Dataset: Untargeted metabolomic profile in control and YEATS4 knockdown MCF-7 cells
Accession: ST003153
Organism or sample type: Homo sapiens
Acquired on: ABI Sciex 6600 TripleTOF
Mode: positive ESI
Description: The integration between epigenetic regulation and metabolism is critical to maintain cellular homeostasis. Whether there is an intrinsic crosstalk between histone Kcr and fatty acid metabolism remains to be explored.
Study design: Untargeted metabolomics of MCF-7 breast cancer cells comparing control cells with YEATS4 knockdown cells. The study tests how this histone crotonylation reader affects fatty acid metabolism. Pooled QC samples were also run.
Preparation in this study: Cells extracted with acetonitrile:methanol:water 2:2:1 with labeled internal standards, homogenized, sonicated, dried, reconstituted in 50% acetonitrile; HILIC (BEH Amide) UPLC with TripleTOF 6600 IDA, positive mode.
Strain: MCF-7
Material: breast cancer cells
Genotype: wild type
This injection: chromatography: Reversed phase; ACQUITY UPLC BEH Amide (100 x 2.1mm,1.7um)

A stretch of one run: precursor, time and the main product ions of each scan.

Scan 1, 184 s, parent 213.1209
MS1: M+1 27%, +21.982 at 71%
44.053, 10
45.033, 10
47.077, 10
49.050, 10
51.947, 10
53.082, 10
55.965, 10
56.966, 12
59.064, 12
69.048, 12
70.064, 12
96.080, 12
98.979, 24
114.066, 12
121.083, 12
135.098, 12
149.110, 12
153.083, 12
155.871, 10
160.995, 10
167.995, 10
170.091, 10
179.091, 12
195.094, 12
196.089, 49
197.100, 100
211.118, 12
213.122, 24

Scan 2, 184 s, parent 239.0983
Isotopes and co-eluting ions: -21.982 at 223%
45.033, 5
47.069, 4
47.932, 4
52.967, 4
56.962, 4
57.994, 4
80.949, 9
92.040, 4
94.001, 4
94.981, 4
96.058, 4
98.978, 100
137.105, 4
138.890, 4
140.008, 4
149.079, 4
152.085, 5
152.919, 4
156.895, 4
157.904, 4
163.120, 4
165.068, 5
167.117, 4
173.186, 4
177.096, 5
196.089, 5
197.102, 5
209.083, 5

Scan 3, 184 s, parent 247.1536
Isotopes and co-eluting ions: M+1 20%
56.052, 12
58.065, 6
60.084, 24
64.001, 6
70.048, 6
84.046, 6
91.056, 6
98.982, 12
110.097, 6
112.043, 6
117.073, 12
118.068, 30
126.020, 6
136.065, 40
137.103, 6
142.073, 12
143.076, 12
144.083, 24
146.069, 100
159.082, 6
160.967, 6
170.069, 6
174.075, 6
175.931, 5
176.106, 5
185.868, 6
188.071, 30
191.113, 6

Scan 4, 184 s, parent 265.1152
82.031, 19
112.040, 5
122.076, 3
136.064, 100
148.065, 8
177.069, 3
178.079, 12
196.968, 4
217.086, 7
223.990, 3

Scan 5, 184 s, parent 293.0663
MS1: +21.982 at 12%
56.998, 33
98.980, 100
110.979, 33
119.036, 33
136.070, 100
143.004, 33
148.072, 33
149.024, 33
159.004, 67
166.870, 67
173.012, 33
178.077, 67
183.005, 100
201.010, 33
204.154, 29
205.168, 29
206.016, 29
210.882, 33
222.277, 29
224.025, 29
226.783, 29
227.849, 29
232.021, 29
234.216, 33
238.731, 33
248.193, 67
249.155, 33
265.103, 33

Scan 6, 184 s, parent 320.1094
90.045, 11
98.982, 26
136.065, 26
136.860, 13
152.055, 26
157.099, 13
160.124, 13
166.079, 26
174.051, 39
188.057, 100
193.023, 26
197.183, 11
199.884, 11
200.982, 11
202.205, 11
203.214, 11
206.016, 11
206.181, 11
207.024, 11
210.084, 11
210.892, 11
214.950, 11
216.019, 11
219.014, 11
221.017, 11
249.106, 13
256.970, 13
277.847, 26

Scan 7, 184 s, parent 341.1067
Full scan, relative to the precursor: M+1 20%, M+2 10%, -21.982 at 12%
46.065, 80
98.980, 20
112.056, 20
114.042, 20
115.100, 20
166.099, 40
182.077, 20
188.063, 40
192.052, 20
196.950, 20
214.964, 100
219.963, 17
220.931, 17
222.059, 20
222.220, 17
223.000, 17
227.012, 17
227.768, 17
228.093, 17
228.739, 17
228.862, 17
229.053, 17
242.001, 20
257.976, 20
258.981, 20
264.068, 40
294.193, 20
310.105, 20

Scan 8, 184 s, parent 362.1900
56.051, 25
61.012, 25
70.067, 25
72.082, 100
86.098, 100
98.060, 25
104.059, 50
146.067, 50
147.086, 75
189.128, 50
223.151, 25
229.038, 21
229.281, 21
233.014, 25
243.991, 21
254.108, 21
255.009, 21
256.108, 21
256.972, 21
257.121, 21
257.929, 21
258.936, 25
260.955, 25
261.875, 21
263.141, 21
300.986, 25
303.961, 25
310.018, 25

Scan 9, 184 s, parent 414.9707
72.082, 33
84.084, 33
86.100, 67
119.091, 67
145.099, 33
186.087, 33
245.054, 29
249.312, 29
251.013, 29
255.879, 29
256.977, 100
259.808, 29
264.801, 29
265.110, 29
266.223, 29
267.112, 29
268.114, 29
274.119, 29
277.222, 29
277.885, 29
279.762, 29
280.105, 29
280.294, 29
283.775, 29
284.163, 29
285.029, 29
288.842, 29
414.975, 33

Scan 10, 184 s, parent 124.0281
41.907, 3
42.035, 100
43.041, 2
50.013, 2
50.928, 2
53.061, 2
54.044, 2
59.955, 2
63.072, 2
69.051, 2
71.882, 2
73.999, 2
74.924, 2
77.040, 3
78.040, 3
79.030, 3
80.054, 3
81.035, 2
83.003, 14
84.044, 2
85.087, 2
86.873, 2
87.886, 2
94.027, 2
101.011, 3
107.070, 3
109.055, 6
111.004, 6

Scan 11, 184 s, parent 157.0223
42.036, 18
42.936, 8
45.006, 8
54.044, 8
54.985, 46
56.039, 8
57.054, 18
57.913, 8
58.067, 8
59.064, 8
61.903, 8
63.927, 8
64.951, 8
68.026, 8
69.051, 8
70.034, 9
71.952, 28
73.883, 8
74.932, 56
78.871, 8
80.001, 8
81.050, 9
83.940, 8
94.046, 9
98.979, 100
106.914, 8
111.066, 9
130.074, 28

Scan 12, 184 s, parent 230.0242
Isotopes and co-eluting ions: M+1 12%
43.924, 43
56.963, 100
74.929, 50
77.991, 50
85.089, 50
97.001, 50
98.958, 50
107.076, 50
124.011, 50
130.066, 50
133.076, 50
135.116, 50
138.030, 50
139.972, 43
142.020, 43
143.949, 43
145.087, 100
147.100, 43
149.105, 43
156.110, 43
159.089, 43
159.996, 43
161.177, 43
166.027, 43
166.150, 43
169.996, 43
170.884, 43
172.900, 43

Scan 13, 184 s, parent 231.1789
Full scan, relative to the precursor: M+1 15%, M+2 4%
41.042, 2
42.035, 2
44.052, 2
55.057, 9
57.060, 2
69.076, 2
72.082, 100
84.083, 2
86.096, 31
109.079, 5
118.022, 2
132.106, 2
135.931, 2
139.162, 2
142.038, 2
143.907, 2
147.111, 2
147.979, 2
148.904, 2
150.809, 2
151.068, 2
154.072, 2
155.929, 2
160.808, 2
171.048, 2
196.822, 2
225.190, 2
228.085, 2

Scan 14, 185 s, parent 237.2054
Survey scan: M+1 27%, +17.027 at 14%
41.036, 8
46.066, 52
57.072, 16
72.082, 24
80.050, 8
81.050, 8
86.094, 8
107.070, 8
108.046, 32
125.074, 100
133.038, 8
137.985, 8
140.062, 8
148.065, 7
149.950, 7
150.133, 7
151.078, 7
155.007, 7
157.987, 7
160.046, 8
161.120, 7
162.182, 7
168.798, 7
171.981, 7
174.057, 7
175.043, 7
176.151, 7
178.132, 7

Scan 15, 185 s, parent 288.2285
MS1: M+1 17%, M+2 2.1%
57.072, 6
60.082, 13
85.032, 100
87.023, 2
98.979, 6
124.011, 4
127.112, 4
140.933, 2
144.112, 2
186.032, 2
229.147, 2
230.086, 2
281.043, 2

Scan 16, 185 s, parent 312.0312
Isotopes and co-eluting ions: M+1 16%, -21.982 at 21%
54.954, 5
56.910, 5
59.062, 5
85.032, 15
98.975, 5
124.012, 64
136.064, 19
137.044, 5
138.027, 10
142.028, 5
180.097, 15
184.049, 5
186.033, 100
188.109, 4
188.997, 4
190.878, 4
195.952, 4
196.769, 4
198.981, 4
200.087, 4
201.110, 4
202.048, 4
230.010, 5
252.011, 5
280.000, 5
285.250, 5
288.224, 5
312.029, 5

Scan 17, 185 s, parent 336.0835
56.973, 29
59.949, 29
61.960, 29
89.041, 33
113.082, 33
115.041, 67
124.012, 100
161.017, 33
182.996, 33
186.039, 67
190.913, 33
215.794, 33
218.004, 33
234.010, 33
234.925, 67
235.930, 29
238.740, 29
240.106, 29
240.825, 29
242.052, 29
246.079, 29
247.065, 29
247.222, 29
249.080, 29
251.922, 29
254.066, 33
287.280, 33
312.379, 33

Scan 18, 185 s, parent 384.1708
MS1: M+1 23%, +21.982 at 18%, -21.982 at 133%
83.036, 25
98.971, 25
117.077, 25
136.062, 25
187.139, 25
191.078, 25
208.883, 50
215.210, 25
244.830, 21
245.731, 21
248.306, 21
253.934, 21
256.973, 100
257.176, 21
258.053, 21
259.955, 21
260.967, 21
261.271, 21
267.142, 21
268.121, 21
269.735, 21
271.744, 21
271.985, 21
274.194, 21
277.108, 21
280.080, 21
282.935, 25
313.124, 50

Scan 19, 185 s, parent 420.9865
104.995, 40
124.012, 20
138.022, 20
180.979, 20
186.030, 100
230.027, 20
243.000, 20
248.029, 20
256.959, 20
262.987, 40
287.257, 17
293.322, 17
294.051, 17
295.999, 17
296.684, 17
299.202, 17
301.980, 20
306.099, 17
308.708, 17
310.189, 17
333.076, 20
334.087, 20
338.991, 20
376.274, 100
378.702, 20
379.085, 20
380.021, 20
384.172, 20

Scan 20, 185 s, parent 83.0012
40.970, 3
41.932, 3
42.037, 100
42.993, 3
48.023, 3
50.958, 3
60.987, 3
62.029, 3
73.945, 3
77.900, 3

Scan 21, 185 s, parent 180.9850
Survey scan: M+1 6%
54.988, 8
71.952, 4
98.979, 100

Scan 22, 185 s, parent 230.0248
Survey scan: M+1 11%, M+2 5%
45.034, 3
46.066, 9
54.986, 12
71.953, 9
84.084, 6
85.087, 6
88.931, 3
93.075, 3
96.998, 9
97.993, 3
98.979, 100
116.957, 3
124.009, 12
130.957, 3
143.829, 3
147.897, 3
150.172, 3
151.028, 3
152.024, 3
152.198, 3
156.045, 3
162.015, 3
167.073, 3
167.799, 3
170.082, 3
173.081, 3
175.173, 3
195.918, 3

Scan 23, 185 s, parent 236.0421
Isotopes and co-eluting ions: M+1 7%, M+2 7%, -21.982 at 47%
41.044, 50
42.022, 43
46.070, 43
48.968, 43
51.002, 43
65.055, 43
66.038, 43
66.887, 43
83.981, 50
87.047, 50
98.972, 50
108.080, 50
117.993, 50
124.014, 50
136.066, 100
137.063, 50
147.036, 50
162.126, 43
164.977, 43
165.079, 43
168.021, 43
177.146, 100
179.997, 50
191.076, 50
201.114, 50
216.007, 50
219.162, 50
236.040, 50

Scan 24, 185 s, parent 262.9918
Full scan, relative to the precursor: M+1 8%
43.016, 11
77.049, 13
98.979, 100
101.031, 13
104.995, 85
115.026, 26
147.088, 13
175.082, 13
178.040, 13
185.086, 13
185.876, 11
186.099, 11
188.032, 11
189.092, 11
190.216, 11
191.031, 13
194.934, 11
195.065, 11
197.114, 11
199.108, 26
200.113, 11
222.084, 13
232.080, 52
233.091, 13
235.095, 26
245.088, 13
246.820, 13
251.100, 13

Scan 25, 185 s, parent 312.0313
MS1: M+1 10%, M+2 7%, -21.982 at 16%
96.998, 10
97.999, 3
109.998, 3
119.070, 3
124.008, 66
136.072, 6
138.027, 3
139.115, 3
142.026, 6
149.033, 6
152.061, 3
160.018, 3
168.970, 3
180.069, 3
186.032, 100
204.959, 3
205.940, 3
206.856, 3
208.004, 3
211.070, 3
216.836, 3
218.031, 3
223.120, 3
230.031, 6
235.244, 3
252.005, 6
263.103, 6
268.043, 6

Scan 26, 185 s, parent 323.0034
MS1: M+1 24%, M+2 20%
60.080, 6
73.079, 6
98.979, 32
124.014, 19
136.059, 6
149.081, 6
149.878, 6
176.859, 6
186.033, 6
222.116, 6
223.939, 6
224.072, 6
225.767, 6
226.773, 6
228.044, 6
229.034, 6
232.827, 6
235.160, 6
237.799, 6
237.992, 6
239.188, 6
240.088, 6
240.997, 100
242.107, 6
259.013, 13
276.033, 6
305.195, 13
306.180, 6

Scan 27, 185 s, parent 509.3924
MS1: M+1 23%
86.095, 11
98.981, 11
172.116, 11
182.094, 11
184.078, 100
213.272, 11
253.092, 11
256.982, 33
320.348, 9
321.304, 9
322.769, 9
323.211, 9
323.821, 9
325.188, 9
331.867, 9
334.714, 9
337.923, 9
339.032, 9
343.323, 9
343.839, 9
343.956, 9
346.895, 9
348.084, 9
348.339, 9
351.140, 11
436.102, 11
439.832, 11
475.574, 11

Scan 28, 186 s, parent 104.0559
41.978, 7
43.042, 7
44.051, 17
45.037, 25
46.065, 7
47.928, 7
52.011, 7
56.051, 7
58.067, 42
59.075, 7
60.081, 100
61.015, 7
77.903, 7
80.985, 7
86.051, 7
86.919, 7
91.989, 7
93.042, 7
94.036, 7
95.924, 7
98.902, 7
99.908, 7

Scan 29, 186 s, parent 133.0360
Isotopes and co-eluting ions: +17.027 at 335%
40.025, 43
41.040, 43
42.040, 43
44.910, 43
46.993, 43
49.940, 43
53.912, 43
58.065, 100
59.990, 43
64.062, 43
65.038, 43
67.937, 43
68.080, 43
70.026, 43
72.010, 50
74.050, 43
74.927, 50
77.010, 43
77.980, 43
78.919, 43
83.025, 43
90.128, 43
97.857, 43
105.080, 43
106.072, 43
117.071, 43
125.975, 43
128.027, 43

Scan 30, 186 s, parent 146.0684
40.958, 21
43.019, 50
44.014, 21
53.997, 21
56.052, 21
57.031, 21
58.069, 21
61.011, 25
63.079, 21
64.000, 21
65.019, 25
65.996, 21
72.084, 25
73.031, 21
74.936, 21
75.107, 21
75.954, 21
76.098, 21
77.044, 25
82.059, 25
84.042, 21
86.100, 21
87.046, 100
91.056, 25
92.060, 25
118.066, 25
119.072, 25
128.051, 25

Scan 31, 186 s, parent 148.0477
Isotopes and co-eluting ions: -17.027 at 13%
42.034, 10
44.051, 45
44.979, 4
57.987, 9
58.995, 100
61.013, 3
70.033, 3
76.023, 4
85.012, 36
86.993, 12
89.006, 7
102.041, 3
105.003, 3

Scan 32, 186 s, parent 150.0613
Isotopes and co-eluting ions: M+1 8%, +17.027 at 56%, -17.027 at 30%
41.042, 20
42.032, 20
43.046, 20
44.051, 40
44.980, 20
53.039, 40
56.049, 60
58.996, 60
61.012, 60
65.040, 60
66.048, 20
67.054, 80
68.051, 20
69.030, 20
70.066, 20
77.040, 60
77.995, 20
79.032, 20
80.055, 20
85.012, 60
86.014, 20
87.009, 60
88.079, 20
88.989, 40
94.067, 100
104.052, 40
106.064, 40
122.075, 40

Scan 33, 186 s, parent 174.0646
40.045, 3
41.043, 3
44.984, 3
47.998, 3
49.913, 3
50.896, 3
56.054, 8
61.010, 8
70.033, 4
77.039, 4
84.056, 4
86.099, 4
93.055, 4
95.052, 4
98.083, 4
100.935, 4
104.058, 4
117.061, 4
119.072, 4
121.064, 3
124.012, 3
124.864, 3
128.053, 3
130.068, 100
132.090, 4
147.061, 4
156.052, 4
157.082, 26

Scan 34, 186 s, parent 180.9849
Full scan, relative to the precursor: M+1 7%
54.986, 7
71.952, 3
98.978, 100

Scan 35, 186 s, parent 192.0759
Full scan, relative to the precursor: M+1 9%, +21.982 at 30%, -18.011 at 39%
43.018, 11
56.050, 100
57.034, 3
61.011, 71
68.052, 11
74.026, 10
85.032, 3
87.029, 6
98.063, 70
98.979, 29
102.059, 11
104.055, 40
133.035, 23
144.070, 8
150.064, 3

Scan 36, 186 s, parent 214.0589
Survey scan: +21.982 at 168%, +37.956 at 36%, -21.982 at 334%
40.965, 29
41.929, 29
43.023, 33
44.037, 29
45.033, 33
55.016, 29
56.052, 67
61.011, 100
68.050, 33
71.984, 33
93.060, 33
98.067, 33
104.061, 33
112.927, 33
125.973, 33
133.038, 67
137.959, 29
138.078, 29
141.914, 29
142.024, 29
143.006, 29
143.110, 29
144.073, 33
152.036, 29
154.027, 29
154.942, 29
171.985, 33
198.106, 33

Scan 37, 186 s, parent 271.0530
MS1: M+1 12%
59.048, 4
71.013, 9
82.978, 4
97.002, 4
97.996, 4
98.978, 4
102.954, 4
110.072, 4
124.011, 100
125.975, 4
136.013, 4
138.028, 9
142.023, 9
170.075, 4
173.925, 4
180.146, 4
182.075, 4
183.091, 4
184.017, 4
184.841, 4
186.035, 9
186.870, 4
187.118, 4
188.837, 4
196.205, 4
197.039, 4
222.264, 4
230.163, 4

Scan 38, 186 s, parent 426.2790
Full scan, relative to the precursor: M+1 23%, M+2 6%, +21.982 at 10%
44.052, 25
55.960, 25
62.065, 25
124.009, 50
142.019, 25
171.114, 25
186.031, 25
241.788, 25
254.249, 25
266.926, 25
276.147, 21
277.096, 25
283.309, 21
285.254, 100
286.978, 21
288.010, 21
288.279, 21
288.967, 21
289.234, 21
290.045, 21
296.207, 21
300.285, 21
304.199, 21
305.937, 25
319.988, 25
337.998, 50
365.983, 25
373.298, 25

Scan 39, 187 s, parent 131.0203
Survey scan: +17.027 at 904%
40.062, 86
42.035, 86
43.032, 86
44.054, 86
47.067, 86
47.993, 86
48.951, 86
53.062, 86
56.921, 86
57.942, 86
67.987, 86
71.075, 86
74.099, 86
75.007, 86
77.044, 86
78.056, 86
83.060, 86
85.059, 86
86.059, 86
89.913, 86
94.034, 86
96.869, 86
97.978, 86
98.129, 86
99.979, 86
102.887, 86
112.928, 100
114.054, 100

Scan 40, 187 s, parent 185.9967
40.962, 25
42.035, 21
45.035, 21
46.926, 21
50.053, 21
51.076, 21
70.882, 21
71.103, 21
73.984, 21
79.034, 21
81.960, 25
82.978, 25
84.998, 100
103.011, 50
104.051, 25
106.069, 50
111.054, 25
113.005, 100
116.112, 21
121.985, 21
125.033, 21
126.024, 21
127.959, 21
130.020, 21
141.053, 50
158.088, 25
159.061, 50
168.052, 25

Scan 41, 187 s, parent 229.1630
42.036, 7
42.937, 8
44.051, 7
52.928, 7
54.034, 7
56.058, 7
60.050, 7
62.043, 7
67.055, 7
68.036, 7
69.994, 7
70.975, 7
76.062, 7
82.067, 16
84.079, 100
126.058, 7
128.875, 7
136.906, 7
137.085, 7
141.080, 7
144.820, 7
146.925, 16
153.043, 7
154.939, 8
155.052, 7
156.148, 7
163.090, 7
172.021, 7

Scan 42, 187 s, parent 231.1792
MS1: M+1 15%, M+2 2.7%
43.054, 3
43.977, 3
45.046, 3
52.984, 3
55.055, 17
72.081, 100
74.932, 3
83.016, 3
84.082, 3
85.086, 3
86.098, 17
98.979, 3
105.074, 3
118.075, 3
130.899, 3
132.106, 3
137.069, 3
149.950, 3
153.046, 3
154.067, 3
154.935, 7
157.105, 3
158.072, 3
158.836, 3
160.096, 3
171.055, 7
172.056, 3
186.066, 3

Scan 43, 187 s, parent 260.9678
70.074, 33
72.087, 100
98.978, 67
99.981, 67
102.968, 67
108.042, 33
132.021, 33
141.045, 33
150.059, 33
155.065, 29
158.033, 33
158.871, 29
160.146, 29
163.045, 29
168.048, 29
168.846, 29
171.057, 29
171.990, 33
174.038, 29
175.013, 29
179.082, 29
180.012, 29
182.134, 29
184.003, 33
188.194, 29
190.183, 29
194.948, 29
227.260, 33

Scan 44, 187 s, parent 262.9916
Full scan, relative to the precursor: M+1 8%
97.911, 18
100.950, 18
101.951, 35
103.122, 18
104.995, 100
115.021, 35
143.098, 18
149.089, 35
170.079, 15
171.033, 15
171.909, 15
172.066, 18
176.013, 18
178.049, 35
181.821, 15
182.049, 15
185.105, 18
186.918, 15
187.153, 15
191.062, 35
199.106, 35
219.095, 18
222.090, 18
232.088, 70
233.093, 18
234.133, 18
245.088, 35
261.126, 18

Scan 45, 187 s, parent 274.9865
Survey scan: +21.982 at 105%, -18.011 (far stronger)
43.017, 25
45.916, 21
46.932, 21
55.956, 21
69.889, 25
88.079, 25
91.055, 25
98.978, 100
130.890, 25
150.062, 25
166.030, 50
172.942, 25
173.072, 25
174.083, 25
189.070, 21
189.941, 21
192.912, 25
193.039, 50
193.234, 21
195.201, 21
196.950, 21
202.153, 21
203.246, 21
203.934, 21
204.104, 21
215.148, 25
256.975, 25
263.126, 25

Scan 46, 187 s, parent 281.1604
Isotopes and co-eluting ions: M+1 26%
57.068, 12
58.987, 10
65.042, 10
82.069, 12
85.030, 12
86.099, 24
98.980, 12
134.065, 36
136.069, 36
149.027, 36
150.035, 36
151.038, 24
152.071, 100
164.064, 12
166.021, 12
168.068, 12
182.183, 10
184.889, 10
187.049, 10
187.865, 10
192.965, 10
193.954, 10
198.983, 12
203.060, 12
219.122, 12
228.004, 12
257.097, 12
263.208, 12

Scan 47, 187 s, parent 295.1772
86.096, 50
88.024, 17
89.985, 17
91.059, 50
95.086, 17
96.922, 17
101.073, 17
107.054, 17
112.065, 17
119.053, 17
136.077, 100
137.048, 17
148.049, 17
149.027, 17
152.076, 17
168.867, 17
188.005, 17
190.077, 14
190.979, 14
194.938, 14
195.071, 14
200.922, 14
201.054, 17
205.053, 17
205.917, 14
207.117, 14
208.152, 14
278.206, 17

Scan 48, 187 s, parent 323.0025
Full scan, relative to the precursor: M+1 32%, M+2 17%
73.083, 8
98.978, 69
104.993, 15
112.931, 8
136.070, 8
144.084, 8
215.903, 7
217.082, 7
218.744, 7
219.122, 7
222.122, 8
222.832, 7
228.824, 7
231.119, 15
231.754, 7
231.985, 7
232.733, 7
232.874, 7
233.130, 7
234.899, 7
238.087, 7
238.875, 7
239.188, 7
240.868, 7
240.999, 100
259.007, 8
288.181, 8
305.207, 8

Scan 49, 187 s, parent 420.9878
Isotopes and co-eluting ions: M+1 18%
59.062, 67
98.979, 33
104.996, 67
150.038, 33
180.983, 33
235.912, 29
240.999, 67
243.026, 29
243.811, 29
247.876, 29
250.027, 29
253.958, 29
256.007, 29
256.973, 67
261.130, 29
262.825, 29
262.984, 29
263.778, 29
272.226, 29
272.720, 29
274.131, 29
274.976, 29
300.938, 33
338.978, 100
343.336, 33
348.118, 33
376.282, 67
386.144, 33

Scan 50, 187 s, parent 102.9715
42.948, 100
43.956, 86
48.044, 86
50.024, 86
52.074, 86
54.050, 86
56.022, 86
58.033, 86
58.987, 100
60.058, 86
60.957, 100
61.945, 86
62.090, 86
64.068, 86
66.033, 86
72.049, 86
73.067, 100
75.945, 86
77.924, 86
91.122, 86

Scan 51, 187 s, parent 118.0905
40.952, 6
42.035, 7
43.026, 6
44.048, 7
44.984, 7
46.995, 28
49.985, 6
55.020, 14
56.045, 6
57.060, 6
58.066, 100
59.077, 14
60.058, 6
62.009, 14
63.085, 6
64.969, 6
67.014, 6
70.068, 6
72.081, 14
75.948, 6
76.926, 7
86.078, 6
87.913, 6
90.002, 21
91.054, 7
97.038, 6
99.000, 6
103.018, 14
